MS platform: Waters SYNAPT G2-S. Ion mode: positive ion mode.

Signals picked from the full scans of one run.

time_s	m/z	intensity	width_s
443	985.541	3.3e3	22
443	1168.961	3.2e3	6
443	1099.252	3.2e3	21
443	1101.785	2.9e3	17
444	984.966	4.4e3	14
446	1169.148	4.5e3	6
448	1169.216	3.0e3	35
449	1169.331	4.1e3	19
450	1099.486	4.5e3	21
454	1099.663	3.5e3	20
455	984.598	3.1e3	20
456	1169.112	3.0e3	11
459	984.812	4.0e3	17
459	985.069	3.9e3	14
460	984.755	3.0e3	11
464	213.145	8.7e3	5
468	984.859	3.5e3	10
470	261.110	2.3e4	7
470	1039.462	3.2e3	20
471	130.966	3.3e3	85
473	213.145	7.7e3	5
481	250.177	5.6e3	6
487	288.252	5.7e4	5
487	128.950	7.2e3	102
487	158.154	5.3e3	5
488	365.276	3.8e4	6
488	240.232	3.6e4	6
488	381.250	2.8e4	6
488	343.295	2.2e4	6
488	214.253	1.1e4	4
491	230.248	1.2e5	4
492	244.263	7.4e3	4
493	271.188	4.0e3	5
502	149.023	1.0e4	5
502	245.078	8.3e3	5
504	113.963	1.1e4	130
512	316.283	7.7e3	5
513	282.279	3.3e3	5
514	374.325	1.8e4	5
514	242.284	3.4e3	3
515	258.279	2.6e4	4
515	304.299	1.0e4	4
515	194.117	9.9e3	4
519	453.166	2.0e4	5
519	437.193	1.2e4	5
519	415.211	6.3e3	5
519	559.824	3.8e3	8
519	581.837	3.4e3	7
520	371.326	2.3e4	5
520	268.263	2.1e4	5
520	409.282	1.6e4	5
520	393.307	1.5e4	5
520	209.190	8.9e3	6
520	471.772	5.6e3	6
520	493.785	5.6e3	6
520	515.798	5.3e3	6
520	537.810	4.7e3	7
520	496.263	4.4e3	5
520	474.250	4.3e3	7
520	518.276	3.1e3	7
520	925.511	3.0e3	6
520	491.307	2.9e3	7
522	788.477	1.9e4	5
522	744.451	1.9e4	6
522	793.432	1.7e4	5
522	832.502	1.1e4	5
522	837.459	1.1e4	5
522	809.407	9.7e3	6
522	853.432	6.0e3	5
522	876.530	5.8e3	5
522	449.759	5.8e3	6
522	408.211	5.8e3	6
522	430.224	5.6e3	5
522	452.236	5.3e3	6
522	105.070	5.3e3	6
522	881.484	4.8e3	6
522	427.746	4.7e3	5
522	771.450	3.7e3	6
522	897.458	3.5e3	6
522	482.236	3.1e3	6
523	749.407	1.8e4	6
523	700.425	1.1e4	5
523	705.381	1.0e4	5
523	765.381	9.1e3	6
523	656.399	7.3e3	5
523	661.354	6.3e3	5
523	612.373	5.5e3	5
523	617.329	5.5e3	6
523	721.355	5.2e3	5
523	727.425	4.4e3	6
523	239.162	3.7e3	3
523	568.347	3.4e3	6
523	677.329	3.4e3	5
524	573.303	4.3e3	6
525	285.203	1.1e4	5
526	219.173	2.9e4	4
527	463.170	6.9e3	48
527	447.198	4.6e3	42
528	337.234	1.1e4	7
528	288.252	9.8e3	5
